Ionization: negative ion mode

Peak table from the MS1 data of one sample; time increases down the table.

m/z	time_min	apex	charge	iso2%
178.867	13.37	8.1e0	-	-
270.861	13.37	6.1e0	-	-
637.143	13.38	6.1e0	-	-
219.854	13.38	6.1e0	-	-
182.866	13.39	1.1e1	-	-
153.873	13.39	6.6e0	-	-
397.224	13.39	3.0e0	-	-
162.839	13.40	1.3e1	-	-
180.863	13.40	1.1e1	-	-
312.166	13.40	6.1e0	-	-
216.852	13.40	1.6e1	-	-
125.874	13.41	1.0e1	-	-
205.837	13.41	3.0e0	-	-
405.268	13.42	5.0e1	-	-
353.223	13.42	8.1e0	-	-
160.842	13.43	1.6e1	-	-
195.811	13.44	2.2e1	-	-
125.930	13.44	1.3e1	-	-
518.948	13.44	9.1e0	-	-
208.832	13.44	9.1e0	-	-
128.925	13.45	7.6e0	-	-
339.208	13.45	8.8e0	-	-
321.201	13.45	4.1e0	-	-
176.833	13.46	1.1e1	-	-
714.200	13.46	7.1e0	-	-
175.866	13.46	3.0e0	-	-
112.982	13.48	1.0e1	-	-
102.949	13.49	1.4e1	-	-
144.929	13.49	1.0e1	-	-
151.874	13.49	5.1e0	-	-
125.875	13.50	1.3e1	-	-
134.896	13.51	4.5e1	-	-
117.926	13.51	3.0e1	-	-
168.837	13.51	2.7e1	-	-
325.188	13.51	2.4e1	-	-
137.006	13.51	2.1e1	-	-
183.017	13.51	9.4e0	-	-
125.925	13.51	1.5e1	-	-
142.944	13.51	6.1e0	-	-
112.985	13.52	1.1e1	-	-
184.865	13.52	6.2e0	-	-
272.789	13.53	9.1e0	-	-
129.934	13.53	6.1e0	-	-
134.893	13.54	4.1e1	-	-
164.839	13.54	1.3e1	-	-
263.165	13.55	1.2e1	-	-
113.928	13.55	7.3e0	-	-
125.928	13.56	1.9e1	-	-
216.855	13.56	1.0e1	-	-
234.817	13.56	6.1e0	-	-
141.877	13.56	5.1e0	-	-
637.142	13.57	1.0e1	-	-
326.204	13.57	5.1e0	-	-
127.875	13.58	1.1e1	-	-
163.869	13.58	1.0e1	-	-
199.850	13.59	1.9e1	-	-
200.852	13.59	1.7e1	-	-
197.857	13.59	1.1e1	-	-
429.800	13.60	8.1e0	-	-
127.866	13.60	5.1e0	-	-
637.156	13.61	7.1e0	-	-
264.166	13.61	6.1e0	-	-
112.989	13.62	1.3e1	-	-
183.010	13.62	9.1e0	-	-
421.229	13.63	1.4e1	-	-
311.169	13.64	3.1e1	-	-
199.847	13.64	2.5e1	-	-
125.931	13.64	1.2e1	-	-
120.897	13.64	6.1e0	-	-
709.483	13.64	5.1e0	-	-
208.825	13.65	1.2e1	-	-
453.310	13.65	4.1e0	-	-
137.010	13.66	2.8e1	-	-
112.985	13.66	1.1e1	-	-
293.175	13.67	1.4e1	-	-
339.210	13.67	1.3e1	-	-
263.157	13.67	8.1e0	-	-
162.982	13.67	7.1e0	-	-
153.873	13.67	7.1e0	-	-
157.862	13.67	4.1e0	-	-
171.891	13.67	3.0e0	-	-
100.932	13.68	5.5e1	-	-
174.833	13.68	3.1e1	-	-
112.982	13.68	1.2e1	-	-
142.939	13.68	5.1e0	-	-
117.930	13.69	3.7e1	-	-
102.953	13.69	8.6e0	-	-
113.929	13.71	1.0e1	-	-
325.185	13.72	2.7e1	-	-
123.900	13.72	8.1e0	-	-
518.961	13.72	6.1e0	-	-
145.929	13.72	4.1e0	-	-
134.892	13.73	4.7e1	-	-
197.811	13.74	2.1e1	-	-
114.934	13.74	1.6e1	-	-
125.925	13.77	1.6e1	-	-
165.861	13.77	6.0e0	-	-
172.832	13.78	4.2e1	-	-
153.869	13.78	6.1e0	-	-
405.264	13.78	4.4e1	1	-
160.844	13.78	1.4e1	-	-
144.918	13.78	1.1e1	-	-
162.991	13.79	5.1e0	-	-
168.837	13.80	3.3e1	-	-
486.284	13.80	2.0e1	-	-
195.810	13.81	1.4e1	-	-
713.184	13.81	1.0e1	-	-
118.895	13.81	1.0e1	-	-
218.823	13.81	7.1e0	-	-
134.986	13.81	4.1e0	-	-
325.187	13.82	2.4e1	-	-
395.248	13.82	8.1e0	-	-
485.284	13.83	5.3e1	-	-
168.985	13.83	6.1e0	-	-
180.852	13.84	1.0e1	-	-
321.225	13.85	1.2e1	-	-
293.181	13.86	2.2e1	-	-
311.173	13.87	1.6e1	-	-
118.928	13.88	1.2e1	-	-
465.314	13.88	1.0e1	-	-
118.993	13.89	6.1e0	-	-
118.898	13.89	6.1e0	-	-
127.873	13.89	7.1e0	-	-
199.846	13.90	2.3e1	-	-
197.808	13.90	1.8e1	-	-
143.949	13.90	3.0e0	-	-
405.266	13.91	4.5e1	-	-
102.936	13.92	1.5e1	-	-
451.313	13.92	7.3e0	-	-
523.355	13.92	3.0e0	-	-
117.928	13.93	3.9e1	-	-
125.926	13.93	2.0e1	-	-
112.987	13.93	1.8e1	-	-
113.924	13.93	1.7e1	-	-
174.864	13.93	1.5e1	-	-
407.266	13.93	6.2e0	-	-
325.186	13.94	2.7e1	-	-
178.858	13.94	1.1e1	-	-
199.851	13.95	3.1e1	-	-
200.855	13.96	1.5e1	-	-
160.843	13.96	1.4e1	-	-
685.479	13.96	8.1e0	-	-
180.863	13.96	8.1e0	-	-
299.254	13.96	5.1e0	-	-
102.943	13.97	1.2e1	-	-
137.005	13.98	2.8e1	-	-
195.810	13.98	1.8e1	-	-
683.461	13.98	1.5e1	-	-
321.217	13.98	1.2e1	-	-
184.866	13.99	1.1e1	-	-
485.280	14.00	4.2e1	-	-
709.473	14.00	9.1e0	-	-
197.859	14.00	8.9e0	-	-
189.860	14.00	7.1e0	-	-
216.847	14.01	6.1e0	-	-
125.930	14.02	1.7e1	-	-
123.903	14.02	7.1e0	-	-
144.921	14.03	1.7e1	-	-
128.930	14.04	7.1e0	-	-
339.208	14.05	1.4e1	-	-
197.811	14.05	1.8e1	-	-
114.936	14.05	1.7e1	-	-
206.974	14.05	9.1e0	-	-
118.991	14.05	5.1e0	-	-
168.833	14.06	3.2e1	-	-
136.894	14.06	2.5e1	-	-
200.858	14.06	2.2e1	-	-
183.017	14.06	5.1e0	-	-
112.986	14.07	2.0e1	-	-
182.859	14.07	9.1e0	-	-
174.830	14.08	2.2e1	-	-
197.815	14.09	1.3e1	-	-
178.864	14.09	1.3e1	-	-
138.894	14.09	7.5e0	-	-
135.892	14.10	7.1e0	-	-
421.214	14.10	5.6e0	-	-
163.864	14.11	7.9e0	-	-
199.856	14.11	3.3e1	-	-
136.889	14.12	2.6e1	-	-
125.926	14.12	2.5e1	-	-
118.927	14.12	1.5e1	-	-
162.840	14.12	1.1e1	-	-
236.807	14.12	5.1e0	-	-
339.202	14.14	9.0e0	-	-
168.839	14.15	3.0e1	-	-
137.010	14.15	2.2e1	-	-
325.189	14.16	4.3e1	-	-
195.813	14.16	1.4e1	-	-
686.480	14.16	4.1e0	-	-
114.933	14.16	1.4e1	-	-
163.860	14.16	1.4e1	-	-
144.926	14.17	1.5e1	-	-
117.929	14.18	4.0e1	-	-
168.836	14.18	3.3e1	-	-
136.893	14.18	2.2e1	-	-
925.223	14.18	9.4e0	-	-
180.866	14.20	1.3e1	-	-
125.870	14.20	6.1e0	-	-
174.865	14.21	2.5e1	-	-
353.203	14.21	1.7e1	-	-
